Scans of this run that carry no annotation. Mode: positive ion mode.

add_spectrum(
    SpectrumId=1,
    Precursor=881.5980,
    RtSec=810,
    ions={881.597: 100, 286.171: 7, 157.089: 6, 186.124: 5, 632.521: 5, 749.540: 5, 258.189: 4, 584.529: 4, 225.012: 4, 750.421: 4, 767.623: 4, 430.368: 3, 585.437: 3, 621.398: 3, 678.463: 3, 252.158: 3, 565.509: 3, 824.659: 3}
)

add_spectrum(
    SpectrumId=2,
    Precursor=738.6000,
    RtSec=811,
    ions={145.125: 100, 694.436: 22, 264.197: 19, 475.365: 17, 535.310: 16, 637.389: 15, 73.065: 15, 481.319: 14, 583.586: 14, 647.418: 14, 164.013: 13, 637.359: 13, 536.492: 12, 423.026: 12, 293.035: 11, 505.016: 11, 279.159: 10, 657.598: 10}
)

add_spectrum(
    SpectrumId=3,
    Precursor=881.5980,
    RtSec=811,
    ions={881.600: 100, 847.494: 13, 173.128: 7, 784.620: 5, 827.695: 5, 721.553: 5, 421.377: 4, 123.084: 4, 232.115: 4, 173.119: 4, 183.110: 4, 411.233: 4, 573.561: 4, 837.573: 4, 720.548: 4, 477.458: 3, 825.523: 3, 169.091: 3}
)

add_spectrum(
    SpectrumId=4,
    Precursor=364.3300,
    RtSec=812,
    ions={98.065: 100, 85.104: 86, 72.081: 84, 347.260: 65, 136.059: 57, 347.186: 51, 190.116: 47, 83.088: 43, 79.058: 41, 348.318: 41, 112.079: 39, 244.809: 39, 303.168: 39, 126.090: 37, 251.094: 37, 278.188: 37, 147.119: 35, 307.142: 35}
)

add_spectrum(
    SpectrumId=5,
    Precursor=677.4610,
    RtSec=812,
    ions={677.456: 100, 175.136: 18, 298.292: 14, 279.097: 12, 445.413: 10, 613.562: 10, 396.202: 9, 342.201: 9, 606.423: 8, 282.146: 7, 562.299: 7, 478.342: 7, 500.291: 7, 393.334: 7, 599.493: 7, 404.680: 6, 213.181: 6, 547.460: 6}
)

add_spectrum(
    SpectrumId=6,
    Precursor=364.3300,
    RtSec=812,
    ions={364.327: 100, 100.076: 92, 272.155: 55, 291.132: 53, 107.083: 51, 266.084: 47, 285.919: 45, 266.902: 43, 277.105: 41, 95.092: 39, 166.125: 39, 208.095: 39, 263.124: 39, 293.168: 39, 107.090: 37, 111.115: 35, 124.071: 35}
)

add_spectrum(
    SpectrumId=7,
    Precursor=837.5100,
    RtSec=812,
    ions={837.517: 100, 644.610: 4, 627.458: 3, 283.059: 3, 151.147: 3, 582.672: 2, 639.075: 2, 59.063: 2, 557.546: 2, 418.268: 2, 703.649: 2, 370.303: 2, 675.638: 2, 827.058: 2, 115.086: 2, 357.082: 2, 222.087: 2, 325.268: 2}
)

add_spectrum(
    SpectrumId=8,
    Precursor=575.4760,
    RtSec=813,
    ions={263.233: 100, 121.103: 89, 477.439: 68, 263.245: 63, 133.103: 60, 111.108: 57, 95.090: 56, 199.209: 52, 115.127: 49, 455.267: 49, 390.327: 48, 219.215: 46, 271.053: 40, 100.089: 38, 153.123: 38, 539.516: 38, 100.077: 37, 335.266: 35}
)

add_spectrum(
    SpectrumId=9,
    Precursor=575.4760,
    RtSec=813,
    ions={519.323: 100, 313.290: 50, 556.525: 48, 161.139: 47, 95.086: 37, 263.238: 36, 575.475: 31, 123.120: 25, 380.394: 25, 239.238: 24, 557.515: 24, 235.201: 22, 313.273: 22, 264.240: 21, 514.386: 21, 377.302: 20, 93.069: 19, 109.104: 19}
)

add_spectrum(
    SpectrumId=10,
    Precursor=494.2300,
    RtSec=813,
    ions={450.262: 100, 224.941: 38, 451.271: 22, 270.245: 18, 494.235: 12, 150.135: 11, 451.294: 10, 117.057: 9, 412.243: 8, 298.263: 7, 298.281: 7, 137.132: 7, 453.216: 7, 313.200: 6, 320.246: 6, 385.270: 6, 412.279: 6, 453.366: 6}
)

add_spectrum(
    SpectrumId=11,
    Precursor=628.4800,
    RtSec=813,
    ions={345.226: 100, 547.404: 83, 329.322: 73, 133.091: 70, 285.287: 69, 416.266: 56, 553.367: 52, 197.186: 42, 440.393: 42, 611.532: 42, 520.414: 41, 277.212: 39, 279.095: 39, 109.103: 36, 149.125: 34, 361.335: 34, 415.250: 34, 611.490: 34}
)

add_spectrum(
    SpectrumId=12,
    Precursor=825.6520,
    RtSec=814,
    ions={780.609: 100, 781.593: 44, 781.636: 20, 252.197: 14, 592.490: 13, 270.223: 12, 496.329: 12, 438.296: 11, 352.834: 11, 100.118: 10, 165.102: 9, 390.264: 9, 661.474: 9, 444.327: 8, 252.185: 7, 685.589: 7, 744.621: 7, 177.112: 7}
)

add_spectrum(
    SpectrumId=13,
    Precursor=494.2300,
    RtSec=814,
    ions={450.268: 100, 224.950: 49, 224.935: 14, 451.278: 11, 466.447: 8, 224.126: 6, 272.277: 6, 413.109: 6, 456.933: 6, 123.113: 5, 349.879: 5, 325.304: 5, 411.947: 5, 454.367: 5, 253.213: 5, 451.250: 5, 139.104: 5, 87.044: 5}
)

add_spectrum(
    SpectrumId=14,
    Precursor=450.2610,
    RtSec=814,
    ions={352.322: 100, 353.324: 21, 450.260: 11, 100.040: 9, 270.320: 6, 147.091: 6, 409.355: 5, 285.178: 4, 433.279: 4, 353.338: 4, 410.337: 4, 433.407: 4, 177.174: 3, 218.098: 3}
)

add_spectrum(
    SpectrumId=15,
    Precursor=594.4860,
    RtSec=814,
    ions={243.303: 100, 577.517: 53, 252.202: 51, 86.064: 49, 583.940: 49, 265.038: 41, 96.084: 40, 310.308: 40, 355.073: 37, 383.364: 36, 515.500: 34, 133.080: 33, 434.427: 33, 445.282: 33, 301.291: 32, 496.842: 30, 211.099: 29, 452.319: 29}
)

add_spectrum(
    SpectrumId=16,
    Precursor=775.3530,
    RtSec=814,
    ions={775.353: 100, 211.100: 9, 309.219: 8, 519.107: 8, 730.441: 7, 142.167: 6, 648.445: 5, 487.415: 5, 697.547: 5, 99.087: 5, 588.291: 5, 249.026: 5, 587.262: 5, 713.568: 5, 117.097: 4, 504.203: 4, 535.122: 4, 209.160: 4}
)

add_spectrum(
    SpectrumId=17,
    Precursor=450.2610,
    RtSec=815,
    ions={352.320: 100, 409.356: 27, 223.131: 22, 270.315: 17, 352.347: 16, 353.338: 16, 353.319: 15, 100.039: 12, 399.234: 8, 450.264: 8, 432.281: 7, 408.429: 6, 97.097: 6, 299.952: 5, 123.122: 5, 165.118: 5, 406.300: 5, 359.370: 4}
)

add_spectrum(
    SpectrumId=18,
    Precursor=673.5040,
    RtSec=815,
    ions={133.102: 100, 126.975: 74, 527.353: 74, 411.352: 70, 155.117: 64, 586.452: 58, 176.142: 52, 639.490: 50, 656.508: 48, 73.066: 46, 145.103: 46, 515.436: 44, 292.171: 42, 576.920: 42, 655.564: 42, 157.111: 40, 250.154: 40, 345.266: 40}
)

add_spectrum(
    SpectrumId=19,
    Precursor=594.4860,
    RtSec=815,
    ions={533.266: 100, 441.359: 78, 314.195: 76, 397.142: 67, 105.046: 48, 251.235: 41, 263.197: 41, 497.410: 41, 465.246: 40, 107.086: 36, 307.302: 36, 97.096: 34, 299.276: 34, 367.119: 34, 510.259: 34, 553.386: 34, 576.562: 34, 124.122: 33}
)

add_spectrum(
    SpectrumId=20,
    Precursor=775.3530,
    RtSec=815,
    ions={775.359: 100, 307.235: 11, 371.100: 7, 425.097: 5, 505.366: 4, 617.531: 4, 335.256: 4, 117.087: 3, 367.212: 3, 493.367: 3, 558.451: 3, 141.158: 2, 758.449: 2, 513.792: 2, 582.167: 2, 648.441: 2, 758.667: 2, 516.257: 2}
)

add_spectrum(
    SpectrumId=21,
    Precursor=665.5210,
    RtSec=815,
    ions={228.206: 100, 227.199: 46, 321.252: 33, 227.210: 31, 588.562: 25, 647.591: 24, 603.648: 23, 193.121: 21, 299.269: 20, 523.415: 18, 228.224: 17, 648.467: 17, 93.069: 16, 153.163: 16, 223.113: 16, 585.484: 16, 596.262: 15, 625.368: 15}
)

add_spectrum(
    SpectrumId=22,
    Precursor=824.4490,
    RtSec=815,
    ions={824.440: 100, 233.177: 18, 482.394: 12, 367.283: 8, 500.300: 8, 633.464: 7, 627.460: 6, 602.447: 6, 357.787: 6, 761.598: 6, 743.655: 5, 79.896: 5, 621.131: 4, 629.396: 4, 83.083: 4, 487.491: 4, 717.751: 4, 667.523: 4}
)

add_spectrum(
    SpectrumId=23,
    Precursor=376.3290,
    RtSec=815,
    ions={89.067: 100, 182.162: 65, 166.134: 61, 112.077: 48, 273.253: 33, 93.068: 30, 95.090: 30, 219.012: 30, 122.101: 28, 243.219: 28, 121.104: 27, 269.224: 27, 81.077: 24, 93.075: 24, 119.088: 24, 188.096: 24, 273.242: 24, 81.069: 23}
)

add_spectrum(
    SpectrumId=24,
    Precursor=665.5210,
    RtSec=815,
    ions={227.200: 100, 228.204: 37, 228.213: 17, 561.552: 15, 361.325: 14, 622.457: 12, 549.483: 9, 541.493: 9, 235.213: 9, 439.315: 9, 324.704: 8, 125.125: 8, 165.126: 8, 532.382: 8, 206.191: 8, 171.134: 7, 457.798: 7, 559.538: 7}
)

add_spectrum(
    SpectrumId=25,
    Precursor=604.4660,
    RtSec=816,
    ions={551.482: 100, 473.949: 94, 604.470: 79, 190.165: 70, 443.469: 64, 197.114: 61, 327.291: 61, 531.408: 61, 587.360: 61, 155.110: 58, 518.028: 58, 568.502: 58, 407.405: 55, 564.468: 55}
)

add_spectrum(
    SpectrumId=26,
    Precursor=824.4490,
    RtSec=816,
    ions={824.450: 100, 157.109: 12, 679.450: 8, 559.358: 6, 305.323: 6, 512.449: 6, 700.577: 6, 806.554: 6, 613.549: 5, 694.101: 5, 431.351: 5, 175.134: 5, 700.549: 4, 291.217: 4, 585.435: 4, 653.558: 4, 365.295: 4, 146.115: 4}
)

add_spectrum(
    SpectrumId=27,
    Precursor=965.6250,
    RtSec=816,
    ions={965.622: 100, 256.168: 3, 885.747: 3, 494.265: 3, 683.358: 2, 585.025: 2, 291.217: 1, 690.114: 1, 723.468: 1, 494.242: 1, 542.437: 1, 735.726: 1, 532.420: 1, 117.092: 1, 660.436: 1, 613.497: 1, 902.566: 1, 887.688: 1}
)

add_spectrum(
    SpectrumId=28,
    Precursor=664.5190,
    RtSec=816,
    ions={227.201: 100, 228.203: 18, 664.528: 5}
)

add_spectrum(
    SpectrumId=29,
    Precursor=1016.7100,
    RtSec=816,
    ions={527.368: 100, 727.464: 69, 1016.715: 29, 528.361: 28, 327.242: 20, 327.272: 18, 528.379: 14, 327.255: 10, 728.472: 10, 129.059: 9, 545.400: 7, 1000.651: 7, 856.500: 7, 328.270: 7, 601.312: 6, 728.497: 6, 329.169: 6, 655.396: 6}
)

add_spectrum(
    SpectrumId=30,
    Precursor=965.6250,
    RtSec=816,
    ions={965.619: 100, 494.259: 3, 488.524: 2, 920.145: 1, 299.260: 1, 670.004: 1, 485.386: 1, 471.957: 1, 437.406: 1, 889.754: 1, 113.054: 1, 621.296: 1, 683.353: 1, 884.944: 1, 901.791: 1, 142.139: 1, 200.089: 1, 262.140: 1}
)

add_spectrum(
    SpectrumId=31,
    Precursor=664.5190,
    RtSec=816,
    ions={227.200: 100, 228.204: 10}
)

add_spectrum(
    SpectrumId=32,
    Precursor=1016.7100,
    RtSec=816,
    ions={527.358: 100, 727.462: 59, 1016.701: 46, 327.247: 31, 855.502: 21, 528.360: 19, 999.668: 17, 513.663: 14, 327.261: 14, 856.490: 13, 728.472: 13, 855.533: 12, 401.237: 11, 328.253: 11, 401.212: 10, 729.349: 10, 655.412: 9, 443.174: 7}
)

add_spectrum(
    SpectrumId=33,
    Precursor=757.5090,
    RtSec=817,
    ions={757.517: 100, 273.697: 3, 231.191: 2, 234.180: 2, 698.512: 2, 311.262: 2, 553.446: 1, 57.073: 1, 295.075: 1, 668.457: 1, 145.103: 1, 606.990: 1, 503.101: 1, 161.062: 1, 339.290: 1, 361.342: 1, 433.331: 1, 442.974: 1}
)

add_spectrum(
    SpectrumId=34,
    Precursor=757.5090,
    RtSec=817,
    ions={100.118: 100, 713.763: 45, 485.378: 38, 513.324: 33, 309.217: 32, 739.583: 32, 273.184: 30, 398.205: 29, 514.412: 28, 743.670: 28, 695.561: 26, 511.409: 25, 589.503: 25, 675.944: 25, 739.558: 25, 149.096: 24, 175.130: 24, 203.169: 24}
)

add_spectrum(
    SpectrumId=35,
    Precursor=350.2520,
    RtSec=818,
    ions={350.250: 100, 135.044: 13, 249.096: 13, 265.179: 13, 205.127: 12, 125.027: 12, 240.108: 12, 69.070: 10, 206.045: 10, 308.149: 10}
)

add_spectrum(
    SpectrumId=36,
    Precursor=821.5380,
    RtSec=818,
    ions={821.540: 100, 759.533: 4, 538.302: 4, 241.114: 3, 683.460: 3, 617.530: 2, 313.313: 2, 509.345: 2, 549.345: 2, 576.536: 2, 592.491: 2, 418.296: 2, 537.355: 2, 167.121: 2, 470.538: 2, 575.460: 2, 113.105: 2, 435.311: 2}
)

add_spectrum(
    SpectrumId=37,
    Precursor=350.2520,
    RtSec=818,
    ions={350.248: 100, 121.071: 50, 95.091: 38, 322.258: 30, 177.097: 29, 226.117: 29, 305.179: 26, 321.160: 26, 218.198: 25, 249.103: 25, 312.272: 25, 306.137: 23, 149.056: 21, 196.114: 20, 205.123: 20, 135.118: 19, 224.094: 19, 238.162: 19}
)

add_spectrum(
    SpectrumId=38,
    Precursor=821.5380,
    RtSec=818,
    ions={821.536: 100, 151.092: 15, 175.143: 13, 533.501: 13, 631.517: 8, 393.262: 5, 531.108: 5, 654.432: 5, 142.171: 5, 253.176: 4, 718.518: 4, 804.566: 4, 741.515: 4, 166.132: 4, 181.154: 4, 288.237: 4, 483.446: 4, 613.590: 4}
)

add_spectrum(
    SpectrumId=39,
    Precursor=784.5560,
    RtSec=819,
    ions={186.122: 100, 175.134: 73, 782.705: 70, 99.087: 51, 575.512: 49, 484.367: 43, 255.160: 40, 512.417: 38, 705.506: 35, 699.600: 34, 131.074: 33, 411.272: 32, 488.320: 32, 554.399: 32, 391.274: 31, 424.673: 31, 504.339: 31, 215.145: 30}
)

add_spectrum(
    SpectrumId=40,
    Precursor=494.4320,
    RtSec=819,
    ions={270.246: 100, 100.109: 19, 450.259: 14, 252.233: 13, 254.248: 11, 383.148: 11, 224.942: 11, 84.089: 10, 313.199: 9, 450.275: 9, 109.107: 9, 476.446: 9, 256.164: 8, 358.313: 7, 124.087: 7, 127.063: 7, 256.237: 7, 281.256: 7}
)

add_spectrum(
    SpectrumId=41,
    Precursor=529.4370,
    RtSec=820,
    ions={295.168: 100, 87.048: 84, 144.068: 83, 295.993: 74, 207.116: 46, 97.098: 43, 157.106: 43, 121.107: 40, 421.331: 40, 501.408: 39, 100.112: 34, 449.309: 31, 440.086: 30, 189.089: 29, 484.138: 29, 485.336: 27, 107.089: 26, 512.480: 26}
)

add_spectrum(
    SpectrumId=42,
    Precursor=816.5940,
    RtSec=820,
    ions={483.363: 100, 342.031: 77, 229.215: 54, 798.578: 52, 754.662: 48, 401.140: 39, 599.484: 38, 754.595: 38, 200.199: 36, 591.376: 34, 756.565: 34, 175.124: 33, 281.195: 33, 281.267: 33, 445.302: 33, 643.448: 33, 427.350: 30, 479.295: 30}
)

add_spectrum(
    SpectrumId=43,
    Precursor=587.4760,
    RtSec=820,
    ions={378.372: 100, 555.317: 82, 500.469: 76, 513.350: 69, 389.370: 64, 293.257: 60, 314.269: 60, 500.503: 60, 265.998: 58, 119.070: 51, 513.365: 51, 505.775: 49, 447.268: 47, 499.483: 44, 499.507: 44, 529.440: 44, 83.085: 42, 305.124: 42}
)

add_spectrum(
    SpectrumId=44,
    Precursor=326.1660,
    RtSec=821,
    ions={268.118: 100, 242.098: 83, 241.091: 77, 169.864: 55, 207.107: 53, 152.069: 51, 281.033: 51, 268.022: 47, 171.101: 43, 231.079: 43, 237.069: 43, 285.294: 43, 228.084: 40, 266.971: 40, 146.093: 38, 226.073: 38, 228.095: 38, 240.092: 38}
)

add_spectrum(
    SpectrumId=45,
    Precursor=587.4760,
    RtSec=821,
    ions={223.204: 100, 133.102: 72, 523.482: 62, 149.093: 51, 153.125: 51, 570.497: 51, 546.420: 49, 499.492: 47, 547.409: 47, 569.487: 47, 360.701: 45, 385.168: 45, 247.221: 43, 253.096: 43, 363.298: 43, 446.360: 40, 498.513: 40, 569.414: 40}
)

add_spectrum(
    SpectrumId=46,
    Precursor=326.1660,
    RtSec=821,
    ions={133.092: 100, 131.054: 74, 93.071: 65, 163.003: 63, 163.103: 54, 268.013: 54, 250.968: 50, 285.106: 46, 267.020: 43, 267.998: 43, 250.982: 37, 285.034: 37, 267.004: 35, 165.014: 33, 252.947: 33, 286.097: 33}
)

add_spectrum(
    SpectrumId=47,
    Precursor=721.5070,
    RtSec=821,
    ions={551.411: 100, 591.312: 70, 183.106: 62, 107.091: 61, 381.255: 58, 551.391: 58, 331.277: 55, 541.385: 49, 255.159: 46, 439.368: 42, 465.281: 42, 551.357: 42, 390.257: 38, 533.379: 36, 565.377: 36, 205.158: 35, 261.228: 35, 153.165: 32}
)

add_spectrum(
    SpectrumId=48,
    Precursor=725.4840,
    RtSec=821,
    ions={281.052: 100, 281.068: 69, 222.079: 47, 185.154: 34, 312.256: 33, 440.329: 32, 295.210: 28, 283.270: 26, 496.839: 23, 327.967: 21, 685.430: 20, 469.321: 19, 437.378: 19, 303.216: 18, 282.040: 17, 465.505: 17, 355.071: 17, 619.408: 16}
)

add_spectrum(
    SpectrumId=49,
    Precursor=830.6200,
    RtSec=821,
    ions={830.617: 100, 415.049: 13, 379.213: 11, 355.066: 10, 445.126: 6, 616.468: 6, 668.596: 5, 669.577: 5, 650.416: 5, 651.570: 5, 668.577: 5, 319.185: 4, 715.599: 4, 580.545: 4, 592.047: 4, 391.206: 4, 429.068: 4, 149.089: 4}
)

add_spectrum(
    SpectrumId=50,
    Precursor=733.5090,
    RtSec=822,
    ions={381.207: 100, 673.548: 70, 671.450: 50, 464.301: 43, 272.705: 42, 294.694: 33, 565.446: 30, 192.132: 28, 85.103: 27, 482.793: 27, 553.169: 27, 552.380: 23, 672.532: 23, 419.335: 22, 419.388: 22, 716.587: 22, 85.096: 21, 252.149: 21}
)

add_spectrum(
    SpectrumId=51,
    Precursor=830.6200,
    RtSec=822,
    ions={830.616: 100, 378.289: 38, 792.600: 25, 475.253: 25, 166.106: 19, 355.075: 19, 270.202: 19, 299.359: 19, 360.270: 15, 488.472: 15, 696.581: 15, 767.598: 15, 101.106: 14, 351.293: 14, 408.372: 14, 610.959: 14, 667.407: 14, 770.525: 14}
)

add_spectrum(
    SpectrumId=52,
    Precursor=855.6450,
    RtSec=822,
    ions={855.644: 100, 622.902: 3, 227.130: 2, 338.208: 2, 308.053: 2, 277.104: 1, 299.722: 1, 143.143: 1, 353.240: 1, 713.419: 1, 365.216: 1, 563.503: 1, 753.937: 1, 115.072: 1, 556.624: 1, 592.389: 1, 837.634: 1}
)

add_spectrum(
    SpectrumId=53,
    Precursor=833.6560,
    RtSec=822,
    ions={833.652: 100, 152.113: 35, 252.196: 27, 564.472: 17, 577.418: 13, 101.062: 12, 714.576: 11, 682.017: 10, 473.403: 9, 797.753: 8, 355.089: 7, 357.077: 7, 215.126: 7, 536.335: 7, 383.239: 6, 816.680: 6, 221.083: 6, 567.438: 6}
)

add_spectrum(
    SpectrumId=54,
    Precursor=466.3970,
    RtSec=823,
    ions={196.133: 100, 114.060: 64, 114.052: 63, 196.142: 31, 400.239: 25, 115.036: 22, 115.061: 12, 172.098: 11, 427.294: 9, 89.057: 8, 210.151: 8, 83.087: 6, 421.370: 6, 133.012: 6, 93.069: 6, 434.316: 6, 100.111: 5, 86.065: 5}
)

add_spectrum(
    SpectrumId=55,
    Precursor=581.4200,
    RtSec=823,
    ions={327.343: 100, 282.294: 90, 545.447: 69, 511.115: 67, 553.492: 60, 151.157: 57, 410.386: 57, 554.349: 48, 85.104: 45, 137.129: 45, 223.069: 45, 244.163: 45, 419.853: 45, 467.969: 45, 521.531: 45, 555.328: 43}
)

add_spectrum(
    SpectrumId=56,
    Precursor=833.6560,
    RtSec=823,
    ions={833.659: 100, 221.087: 7, 355.075: 6, 356.074: 5, 252.203: 5, 261.171: 4, 563.367: 4, 577.445: 3, 293.701: 3, 106.078: 3, 591.230: 3, 291.181: 2, 755.609: 2, 564.461: 2, 565.465: 2, 719.611: 2, 141.164: 2, 152.113: 2}
)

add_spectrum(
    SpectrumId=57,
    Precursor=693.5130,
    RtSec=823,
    ions={121.109: 100, 577.519: 61, 677.473: 59, 185.150: 57, 631.566: 57, 113.114: 51, 227.125: 51, 123.111: 41, 419.787: 39, 592.375: 39, 613.557: 39, 647.488: 39, 545.513: 37, 139.081: 35, 152.033: 35, 239.197: 35}
)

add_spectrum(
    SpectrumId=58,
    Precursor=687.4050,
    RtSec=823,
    ions={281.251: 100, 177.108: 77, 353.211: 66, 59.051: 62, 221.145: 59, 424.772: 56, 245.238: 54, 526.016: 51, 350.307: 48, 72.090: 38, 177.163: 38, 93.033: 36, 535.292: 36, 227.065: 34, 341.314: 34, 352.193: 34, 397.268: 34, 589.437: 34}
)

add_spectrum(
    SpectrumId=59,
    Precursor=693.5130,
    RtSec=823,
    ions={401.348: 100, 273.100: 89, 337.222: 81, 133.088: 68, 156.046: 68, 613.546: 68, 181.157: 65, 295.185: 57, 198.152: 54, 351.247: 54, 418.299: 54, 571.903: 54, 575.504: 54, 675.573: 54, 649.515: 51, 657.533: 51, 482.388: 49}
)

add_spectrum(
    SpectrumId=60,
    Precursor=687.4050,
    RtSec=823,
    ions={687.414: 100, 263.245: 5, 281.247: 5, 313.280: 5, 538.420: 4, 133.092: 3, 591.382: 3, 245.232: 2, 593.573: 2, 626.548: 2, 643.476: 2, 600.532: 1, 603.426: 1, 630.279: 1, 672.206: 1, 535.313: 1, 561.437: 1, 651.585: 1}
)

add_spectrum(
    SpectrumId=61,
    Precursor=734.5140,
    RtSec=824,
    ions={568.248: 100, 632.555: 76, 415.324: 65, 592.482: 63, 291.223: 59, 159.150: 55, 111.081: 51, 497.339: 49, 380.200: 45, 671.557: 41, 348.306: 39, 416.272: 39, 464.304: 39, 546.418: 39, 280.072: 37, 605.446: 37, 69.042: 35, 565.032: 35}
)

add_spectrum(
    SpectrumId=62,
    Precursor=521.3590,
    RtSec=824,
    ions={355.282: 100, 327.257: 34, 377.273: 29, 349.230: 22, 355.303: 22, 377.259: 18, 127.119: 13, 328.255: 10, 378.269: 10, 388.155: 10, 327.239: 9, 378.281: 9, 350.237: 8, 412.361: 8, 109.098: 7, 239.146: 7, 338.170: 7, 153.157: 6}
)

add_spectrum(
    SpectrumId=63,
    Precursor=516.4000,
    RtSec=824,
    ions={355.286: 100, 327.252: 61, 127.111: 22, 356.298: 19, 356.278: 14, 127.119: 11, 327.271: 10, 369.138: 8, 109.098: 6, 155.140: 6, 133.088: 5, 155.149: 4, 355.850: 4, 475.449: 4, 234.121: 4, 113.042: 3, 405.244: 3, 267.194: 3}
)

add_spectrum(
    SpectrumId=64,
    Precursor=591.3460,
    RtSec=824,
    ions={313.280: 100, 335.276: 51, 573.476: 48, 479.237: 47, 80.060: 44, 439.215: 44, 169.049: 42, 459.246: 34, 181.091: 33, 207.104: 30, 513.463: 30, 125.132: 29, 353.977: 29, 556.455: 29, 574.544: 28, 423.176: 25, 545.485: 25, 153.122: 24}
)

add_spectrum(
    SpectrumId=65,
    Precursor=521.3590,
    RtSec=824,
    ions={377.268: 100, 355.278: 86, 349.229: 58, 327.251: 50, 349.243: 33, 350.243: 27, 271.247: 23, 155.153: 21, 209.086: 20, 117.095: 17, 193.198: 15, 281.051: 13, 324.276: 13, 328.259: 13, 143.049: 12, 327.265: 12, 350.944: 11, 459.320: 11}
)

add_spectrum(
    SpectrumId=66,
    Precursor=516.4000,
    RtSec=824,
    ions={355.287: 100, 327.256: 67, 356.286: 28, 127.111: 25, 155.140: 10, 328.264: 9, 109.102: 7, 362.195: 5, 313.083: 4, 251.196: 4, 383.130: 4, 155.152: 3, 330.187: 3}
)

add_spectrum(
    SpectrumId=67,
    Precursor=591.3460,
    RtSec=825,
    ions={502.520: 100, 313.276: 66, 423.175: 60, 261.223: 53, 159.103: 51, 495.254: 48, 182.126: 45, 278.195: 40, 115.074: 39, 85.064: 38, 157.128: 38, 252.203: 35, 299.246: 35, 535.310: 35, 574.567: 35, 336.288: 34, 574.598: 34, 336.263: 32}
)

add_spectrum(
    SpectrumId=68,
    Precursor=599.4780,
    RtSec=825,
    ions={264.180: 100, 327.212: 68, 525.484: 65, 251.206: 42, 133.098: 39, 160.042: 37, 177.118: 37, 551.386: 37, 87.042: 35, 375.368: 32, 105.067: 28, 177.106: 28, 191.177: 27, 581.542: 27, 92.062: 25, 235.133: 25, 297.043: 25, 498.320: 25}
)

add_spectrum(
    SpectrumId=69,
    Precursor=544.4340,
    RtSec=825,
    ions={353.223: 100, 263.192: 86, 179.116: 81, 496.343: 81, 303.202: 69, 510.379: 64, 179.140: 58, 508.309: 58, 97.107: 56, 370.316: 56, 403.176: 56, 241.213: 50}
)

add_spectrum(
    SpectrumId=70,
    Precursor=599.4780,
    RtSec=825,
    ions={133.086: 100, 554.310: 49, 581.581: 45, 325.219: 42, 582.472: 38, 439.343: 35, 581.478: 32, 134.090: 31, 223.137: 29, 467.394: 27, 250.218: 26, 432.163: 26, 175.147: 25, 415.260: 25, 432.371: 25, 565.488: 25, 294.119: 24, 588.058: 24}
)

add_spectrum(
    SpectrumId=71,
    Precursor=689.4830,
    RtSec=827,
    ions={689.488: 100, 100.118: 23, 195.137: 20, 625.545: 15, 543.468: 14, 278.188: 14, 562.159: 13, 181.152: 13, 281.259: 13, 662.455: 13, 643.440: 12, 203.111: 11, 537.488: 11, 332.233: 10, 407.204: 10, 413.312: 10, 439.241: 10, 549.491: 10}
)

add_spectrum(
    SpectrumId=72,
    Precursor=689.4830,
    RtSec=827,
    ions={622.503: 100, 421.362: 74, 459.277: 74, 550.483: 68, 385.189: 66, 472.402: 66, 548.472: 66, 117.091: 63, 504.316: 55, 175.130: 53, 277.179: 53, 347.248: 53, 357.123: 53, 457.495: 53, 501.464: 53, 195.099: 47, 393.342: 47, 456.341: 47}
)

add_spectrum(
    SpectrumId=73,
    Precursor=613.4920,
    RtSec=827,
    ions={133.088: 100, 415.256: 98, 177.106: 72, 321.194: 64, 109.055: 62, 145.028: 58, 302.300: 42, 247.139: 40, 461.179: 40, 512.284: 38, 177.113: 36, 320.262: 36, 529.977: 36}
)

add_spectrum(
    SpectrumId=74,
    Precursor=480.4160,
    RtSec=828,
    ions={210.148: 100, 128.071: 32, 111.046: 19, 182.155: 12, 211.157: 5, 100.075: 4}
)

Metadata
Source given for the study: cover crops
Preparation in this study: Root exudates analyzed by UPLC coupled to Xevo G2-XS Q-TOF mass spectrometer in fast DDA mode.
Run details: material: root exudate
Project: CoverCrop RootExudates LCMS/MS DDA
MassIVE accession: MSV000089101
